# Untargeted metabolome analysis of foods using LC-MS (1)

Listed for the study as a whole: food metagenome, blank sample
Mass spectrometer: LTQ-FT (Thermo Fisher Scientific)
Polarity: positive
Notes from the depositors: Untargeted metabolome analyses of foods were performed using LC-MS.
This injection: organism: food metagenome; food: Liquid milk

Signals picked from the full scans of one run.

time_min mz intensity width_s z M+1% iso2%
9.44 539.935 8.1e4 23 - - -
9.44 538.935 7.3e4 18 - - -
9.48 423.953 1.4e5 30 - - -
9.48 537.935 7.9e4 20 - - -
9.48 555.907 6.6e4 22 - - -
9.52 425.952 9.4e4 26 - - -
9.52 677.016 6.8e4 39 - - -
9.56 241.999 1.6e5 26 1 24 24
9.56 167.013 1.0e5 22 - - -
9.61 265.015 9.0e5 30 1 29 27
9.61 192.061 3.2e5 34 - - -
9.61 208.039 2.1e5 22 - - -
9.61 197.040 1.9e5 30 - - -
9.61 151.035 1.5e5 34 - - -
9.61 394.973 1.4e5 22 - - -
9.61 439.932 1.3e5 26 - - -
9.61 614.739 1.3e5 30 - - -
9.61 964.820 1.2e5 34 - - -
9.61 962.235 1.0e5 26 - - -
9.61 517.715 1.0e5 22 - - -
9.61 967.406 9.3e4 20 - - -
9.61 440.932 7.8e4 10 - - -
9.61 553.909 7.6e4 22 - - -
9.61 560.321 6.7e4 30 - - -
9.65 280.993 8.7e5 19 1 14 14
9.65 213.018 2.7e5 22 - - -
9.65 257.977 1.5e5 22 - - -
9.65 296.970 1.1e5 17 - - -
9.65 750.200 1.0e5 30 - - -
9.65 612.643 1.0e5 30 - - -
9.65 561.193 1.0e5 22 - - -
9.65 483.902 8.4e4 15 - - -
9.65 959.680 8.0e4 17 - - -
9.65 410.951 7.7e4 22 - - -
9.65 747.088 7.4e4 22 - - -
9.65 748.638 7.4e4 30 - - -
9.65 563.830 7.2e4 34 - - -
9.65 673.220 7.2e4 30 - - -
9.65 674.484 6.7e4 20 - - -
10.60 750.788 2.0e5 23 - - -
10.60 902.737 1.7e5 23 - - -
10.60 598.837 1.5e5 23 - - -
10.60 666.825 1.4e5 19 - - -
10.60 818.776 1.2e5 19 - - -
10.60 734.812 1.0e5 23 - - -
10.60 446.888 8.0e4 23 - - -
10.60 514.876 7.5e4 23 - - -
10.60 582.863 6.3e4 19 - - -
10.68 698.773 3.7e5 33 1 18 26
10.68 630.785 3.3e5 36 1 16 30
10.68 782.735 3.3e5 20 1 28 -
10.68 714.747 3.1e5 36 1 29 -
10.68 866.694 2.8e5 20 1 30 -
10.68 766.761 2.8e5 20 - - -
10.68 850.722 2.6e5 20 - - -
10.68 614.810 2.4e5 20 - - -
10.68 478.836 2.4e5 33 - - -
10.68 546.824 2.4e5 33 - - -
10.68 934.681 2.4e5 28 - - -
10.68 682.799 2.4e5 23 - - -
10.68 834.751 2.3e5 28 - - -
10.68 326.887 2.1e5 36 - - -
10.68 918.710 2.1e5 20 - - -
10.68 394.874 1.9e5 33 - - -
10.68 530.849 1.9e5 23 - - -
10.68 462.862 1.9e5 24 - - -
10.68 950.656 1.6e5 27 - - -
10.68 1018.643 1.5e5 33 - - -
10.68 242.925 1.5e5 33 - - -
10.68 310.913 1.5e5 32 - - -
10.68 1086.630 1.3e5 24 - - -
10.68 936.681 1.2e5 27 - - -
10.68 1070.661 1.2e5 28 - - -
10.68 378.900 1.1e5 23 - - -
10.68 768.757 9.1e4 20 - - -
10.68 799.708 8.3e4 27 - - -
10.68 1088.626 7.5e4 28 - - -
10.68 836.746 7.2e4 15 - - -
10.68 548.822 6.7e4 28 - - -
10.68 616.811 6.6e4 27 - - -
10.84 840.701 7.6e4 23 - - -
10.98 646.759 2.8e5 31 - - -
10.98 342.861 2.7e5 35 - - -
10.98 562.798 2.7e5 36 - - -
10.98 798.709 2.6e5 33 - - -
10.98 258.899 2.6e5 40 - - -
10.98 730.721 2.6e5 31 - - -
10.98 494.809 2.5e5 35 - - -
10.98 410.848 2.3e5 40 - - -
10.98 190.912 1.6e5 35 - - -
10.98 898.643 1.4e5 31 - - -
10.98 732.719 1.3e5 17 - - -
10.98 648.757 1.1e5 31 - - -
10.98 580.770 1.0e5 21 - - -
10.98 800.713 8.9e4 18 - - -
10.98 496.809 8.6e4 17 - - -
10.98 784.736 7.9e4 18 - - -
10.98 564.797 7.4e4 36 - - -
11.06 274.873 3.4e5 38 - - -
11.06 578.772 3.0e5 21 - - -
11.06 746.695 2.8e5 24 - - -
11.06 662.732 2.8e5 17 - - -
11.06 814.686 2.6e5 17 - - -
11.06 510.783 2.6e5 20 - - -
11.06 426.822 2.3e5 35 - - -
11.06 664.731 1.2e5 17 - - -
11.06 596.744 1.2e5 30 - - -
11.06 816.679 1.1e5 17 - - -
11.06 832.647 1.0e5 16 - - -
11.06 428.821 9.5e4 17 - - -
11.06 512.782 7.7e4 30 - - -
11.06 276.871 7.6e4 30 - - -
11.12 290.847 3.1e5 19 - - -
11.12 358.835 2.7e5 20 - - -
11.12 526.759 2.2e5 16 - - -
11.12 442.796 2.1e5 16 - - -
11.12 206.886 2.0e5 19 - - -
11.12 610.719 2.0e5 15 - - -
11.12 374.809 1.6e5 15 - - -
11.12 613.803 1.2e5 33 - - -
11.12 846.633 1.2e5 16 - - -
11.12 444.794 8.6e4 20 - - -
11.18 789.173 9.7e4 24 - - -
11.30 543.133 4.8e5 12 - - -
11.30 962.237 8.3e4 37 - - -
11.30 560.319 7.1e4 63 - - -
11.30 750.201 7.1e4 20 - - -
11.34 723.195 2.4e7 11 - - -
11.34 381.079 1.1e7 11 1 14 7
11.34 707.221 1.0e7 11 - - -
11.34 725.198 3.7e6 8 - - -
11.34 558.180 2.6e6 8 1 21 5
11.34 783.217 1.9e6 8 1 26 -
11.34 365.105 1.5e6 11 - - -
11.34 418.155 1.1e6 8 - - -
11.34 1065.316 7.3e5 8 - - -
11.34 441.101 5.3e5 10 - - -
11.34 404.176 2.6e5 8 - - -
11.34 216.063 2.2e5 17 - - -
11.34 448.166 2.1e5 8 - - -
11.34 561.195 8.5e4 66 - - -
11.34 614.737 8.4e4 68 - - -
11.34 967.418 6.7e4 38 - - -
11.37 388.181 5.1e5 10 - - -
11.37 360.150 2.7e5 16 - - -
11.37 705.186 1.7e5 8 - - -
11.37 515.138 1.4e5 16 - - -
11.43 476.161 9.7e4 14 - - -
11.47 546.203 1.3e6 19 1 25 6
11.47 432.171 3.4e5 19 - - -
11.52 184.073 1.2e5 17 - - -
11.52 526.190 9.0e4 18 - - -
11.52 462.182 6.6e4 22 - - -
11.65 258.110 6.0e6 20 1 8 2
11.65 1369.483 3.1e5 19 2 95 -
11.65 1009.348 2.9e5 28 1 42 14
11.65 847.293 1.8e5 31 1 47 -
11.65 1027.360 1.8e5 28 1 46 -
11.65 829.286 1.5e5 26 1 50 -
11.65 685.046 1.2e5 28 2 63 -
11.65 685.456 1.2e5 28 - - -
11.65 684.986 8.8e4 28 - - -
11.65 748.639 6.2e4 44 - - -
11.65 685.594 6.1e4 31 3 88 -
11.69 685.238 5.5e7 31 1 26 8
11.69 667.229 5.9e6 36 1 29 9
11.69 343.124 4.1e6 36 1 13 3
11.69 505.176 6.0e5 31 1 19 7
11.69 964.818 1.0e5 66 - - -
11.69 562.949 9.6e4 24 - - -
11.69 962.243 9.2e4 23 - - -
11.69 685.503 8.9e4 28 - - -
11.69 517.716 7.4e4 66 - - -
11.69 1124.102 7.2e4 52 - - -
11.69 967.402 7.1e4 55 - - -
11.69 137.052 6.8e4 28 - - -
11.69 686.385 6.2e4 26 - - -
11.69 673.215 6.1e4 31 - - -
11.73 490.177 1.6e6 19 1 19 7
11.73 649.220 9.8e5 38 1 29 10
11.73 325.113 5.9e5 38 1 15 -
11.73 487.166 2.7e5 36 1 18 -
11.73 162.112 2.0e5 14 - - -
11.73 991.338 1.5e5 28 - - -
11.73 814.284 9.7e4 12 - - -
11.73 832.295 9.6e4 20 - - -
11.73 1127.632 7.5e4 32 - - -
11.77 456.183 1.2e6 12 1 17 -
11.77 666.176 1.0e5 20 - - -
11.77 1418.987 7.8e4 12 - - -
11.85 783.216 3.1e6 21 1 29 9
11.85 441.100 1.0e6 23 1 15 5
11.85 644.180 2.1e5 27 1 25 -
11.85 765.206 1.4e5 17 - - -
11.85 705.186 1.0e5 17 - - -
11.85 423.089 7.5e4 15 - - -
11.89 712.199 8.4e4 19 - - -
11.98 726.202 8.1e4 70 1 26 -
11.98 1065.315 6.7e4 61 - - -
12.02 474.193 2.0e6 14 1 20 5
12.02 263.146 2.1e5 9 - - -
12.07 586.209 4.6e5 11 1 26 5
12.09 249.155 2.2e5 13 - - -
12.09 446.186 7.8e4 15 - - -
12.16 652.230 6.3e5 17 1 28 8
12.16 384.150 2.2e5 17 1 14 -
12.16 504.192 1.6e5 13 - - -
12.19 310.113 7.1e5 17 1 12 2
12.19 690.185 2.8e5 17 1 24 12
12.19 674.210 7.4e4 19 1 22 -
12.23 706.148 6.6e4 22 - - -
12.23 235.165 6.2e4 12 - - -
12.28 458.187 1.1e5 18 - - -
12.36 775.134 1.5e5 65 1 31 39
12.43 564.213 2.0e6 17 1 23 6
12.43 222.097 1.1e6 17 1 10 -
12.43 837.133 1.2e5 78 1 25 -
12.43 204.086 9.4e4 27 - - -
12.46 443.187 4.4e5 13 1 18 4
12.46 654.109 8.9e4 17 1 24 38
12.46 716.107 7.5e4 20 1 27 -
12.50 586.195 3.4e5 18 1 24 -
12.50 260.053 2.3e5 18 - - -
12.50 481.143 1.7e5 13 1 19 -
12.50 465.169 1.1e5 13 - - -
12.53 602.169 5.7e5 18 1 19 12
12.53 702.266 4.3e5 91 1 29 9
12.53 383.077 7.5e4 60 1 17 -
12.61 403.156 5.8e5 22 1 14 4
12.61 797.128 7.5e4 24 - - -
12.66 570.213 7.6e4 10 - - -
12.70 501.167 8.0e4 22 - - -
12.77 365.105 1.6e5 83 - - -
12.77 739.156 1.1e5 63 1 34 -
12.90 541.140 7.8e4 40 2 51 -
12.93 712.198 9.5e4 39 2 58 -
12.96 634.218 8.9e4 14 1 27 -
12.96 292.102 8.8e4 14 1 15 -
13.21 160.133 8.8e4 17 - - -
13.26 460.202 4.6e5 23 1 20 -
13.26 738.150 2.0e5 47 - - -
13.26 370.083 6.9e4 38 - - -
13.31 930.177 8.2e4 17 - - -
13.37 588.061 3.6e5 17 - - -
13.43 204.123 1.9e6 11 - - -
13.43 589.068 2.9e5 33 1 22 -
13.43 683.916 7.9e4 11 - - -
13.43 562.949 6.5e4 17 - - -
13.48 437.972 1.0e6 14 - - -
13.48 254.161 5.6e5 10 - - -
13.48 438.979 5.5e5 14 1 17 -
13.48 245.076 4.0e5 14 - - -
13.48 230.990 2.7e5 19 - - -
13.48 330.059 8.8e4 17 - - -
13.48 435.976 7.1e4 14 - - -
13.54 409.018 9.4e4 18 - - -
13.60 780.087 7.7e4 28 1 70 -
13.64 931.184 7.9e4 100 1 33 16
13.64 751.134 6.9e4 65 1 27 -
13.96 218.138 1.5e5 28 1 11 -
14.11 474.218 1.5e5 14 1 21 -
14.15 685.238 9.8e5 190 - - -
14.23 381.079 5.5e5 112 - - -
14.23 365.105 1.6e5 120 - - -
14.23 667.228 1.1e5 196 - - -
14.27 723.194 6.0e5 105 1 29 15
14.32 707.220 4.8e5 262 1 28 6
14.45 360.149 4.1e5 181 1 13 -
14.45 702.265 3.6e5 164 1 27 8
14.49 783.215 6.8e4 110 1 28 10
14.63 474.218 9.3e4 26 1 18 -
18.43 738.150 8.5e4 100 - - -
18.67 204.123 1.5e5 14 - - -
18.67 589.068 1.4e5 29 1 22 -
18.67 588.061 1.1e5 14 - - -
18.67 931.184 6.6e4 34 - - -
18.73 193.034 4.4e5 11 - - -
18.73 437.972 3.4e5 14 - - -
18.73 210.061 2.4e5 11 - - -
18.73 438.979 2.1e5 14 1 17 8
18.73 234.060 1.9e5 11 - - -
18.73 631.005 1.9e5 11 - - -
18.80 322.076 2.6e5 10 - - -
18.80 511.151 1.7e5 14 - - -
18.80 587.192 1.1e5 10 - - -
18.80 409.019 8.5e4 17 1 20 -
18.80 230.990 7.2e4 14 - - -
18.85 524.197 1.5e5 12 1 24 -
18.85 330.059 8.0e4 10 - - -
18.91 672.175 7.4e4 12 - - -
18.96 474.217 1.2e5 14 1 21 -
19.22 707.219 1.5e5 153 - - -
19.84 474.217 1.7e5 20 1 22 5
21.20 218.138 6.9e4 32 1 10 -
21.85 254.161 2.5e5 33 1 12 -
28.06 220.118 2.0e5 26 1 10 -
28.10 461.210 6.7e4 22 1 20 -
28.60 671.639 1.0e5 18 3 101 -
29.57 232.154 1.4e5 33 1 12 -
30.50 620.799 6.9e4 17 - - -
31.76 854.051 2.8e5 22 3 122 -
31.76 641.042 7.8e4 22 - - -
31.76 640.791 6.5e4 22 2 78 -
32.10 298.096 7.5e4 20 - - -
32.26 724.079 9.9e4 21 2 48 -
32.36 614.690 9.4e4 16 - - -
32.36 614.891 7.4e4 21 - - -
32.61 413.141 1.3e5 19 - - -
33.13 466.513 1.1e5 21 - - -
33.13 466.764 1.1e5 21 - - -
33.31 524.303 2.3e5 26 - - -
33.31 524.102 1.7e5 26 1 9 -
33.31 655.126 1.6e5 26 - - -
33.31 524.504 1.6e5 26 - - -
33.31 654.875 1.2e5 26 2 107 -
33.31 524.704 7.5e4 26 - - -
33.31 655.629 6.0e4 20 - - -
33.39 660.305 2.9e5 20 2 41 -
33.39 660.055 2.1e5 20 2 92 -
33.39 442.727 1.0e5 15 2 45 -
33.56 590.889 5.6e5 20 - - -
33.56 591.090 4.6e5 20 - - -
33.56 738.359 4.1e5 20 2 48 -
33.56 590.689 3.3e5 20 1 14 -
33.56 591.290 2.8e5 20 - - -
33.56 738.108 2.5e5 20 2 139 -
33.56 591.491 1.2e5 20 - - -
34.09 660.079 7.5e4 18 - - -
34.09 659.829 7.1e4 22 2 85 -
34.38 736.086 1.4e5 17 - - -
34.38 735.835 9.6e4 17 2 131 -
34.58 796.401 1.9e5 17 - - -
34.58 506.692 1.9e5 23 - - -
34.58 506.492 1.5e5 17 - - -
34.58 506.893 1.4e5 17 - - -
34.58 796.258 1.2e5 17 1 10 -
34.58 632.863 1.1e5 17 - - -
34.58 796.833 9.9e4 17 - - -
34.58 796.976 6.9e4 17 - - -
34.67 796.546 1.9e5 17 - - -
34.67 929.299 1.7e5 17 - - -
34.67 796.689 1.6e5 17 - - -
34.76 810.414 7.4e4 17 - - -
34.86 905.494 1.0e5 32 - - -
34.96 557.905 1.4e5 21 - - -
34.96 697.129 1.1e5 15 - - -
34.96 558.105 1.0e5 21 - - -
34.96 557.704 8.4e4 21 - - -
34.96 696.878 8.0e4 15 2 102 -
34.96 532.241 6.4e4 21 3 62 -
35.04 616.102 1.5e6 20 2 37 -
35.04 615.851 1.2e6 20 2 92 -
35.04 493.083 9.4e5 20 - - -
35.04 492.882 6.9e5 20 1 6 -
35.04 493.283 6.8e5 25 - - -
35.04 493.484 3.4e5 20 - - -
35.04 820.792 2.2e5 14 3 174 -
35.04 493.685 1.3e5 25 - - -
35.11 699.142 1.2e5 19 - - -
35.11 698.940 1.1e5 19 - - -
35.11 699.342 7.2e4 25 - - -
35.11 698.742 6.6e4 19 - - -
35.19 681.847 1.2e6 20 2 43 -
35.19 681.596 8.9e5 20 2 105 -
35.47 827.610 2.6e5 16 - - -
35.47 827.409 2.3e5 16 1 14 -
35.47 827.809 2.0e5 16 - - -
35.47 918.928 1.6e5 22 - - -
35.47 918.677 1.4e5 22 2 79 -
35.47 828.011 1.4e5 16 - - -
35.47 827.208 1.2e5 16 1 59 -
35.47 1034.263 6.0e4 16 - - -
35.56 706.336 9.9e5 16 2 44 -
35.56 706.086 6.5e5 16 2 128 -
35.56 818.732 2.3e5 22 3 142 -
35.56 941.447 1.3e5 32 - - -
35.56 941.780 9.1e4 16 - - -
35.64 836.737 2.1e5 17 3 132 -
35.64 875.412 7.4e4 22 - - -
35.64 559.816 6.6e4 22 2 34 -
35.73 843.402 1.9e5 17 - - -
35.73 843.603 1.9e5 17 - - -
35.73 843.804 1.5e5 17 - - -
35.73 1054.254 1.1e5 17 - - -
35.73 844.003 1.1e5 17 - - -
35.73 1054.001 9.7e4 17 2 89 -
35.73 670.095 9.4e4 22 - - -
35.73 536.279 6.0e4 17 - - -
36.01 246.170 3.4e5 28 1 13 -
36.10 893.667 3.2e5 16 - - -
36.10 893.415 2.9e5 16 2 73 -
36.10 893.166 1.7e5 22 - - -
36.19 642.070 8.8e4 22 - - -
36.19 641.820 6.3e4 22 2 94 -
36.29 843.602 1.9e5 21 - - -
36.29 843.402 1.6e5 26 1 25 -
36.29 843.804 1.5e5 21 - - -
36.29 844.004 9.5e4 21 - - -
36.29 1054.252 7.1e4 21 - - -
36.29 1053.999 6.5e4 21 2 110 -
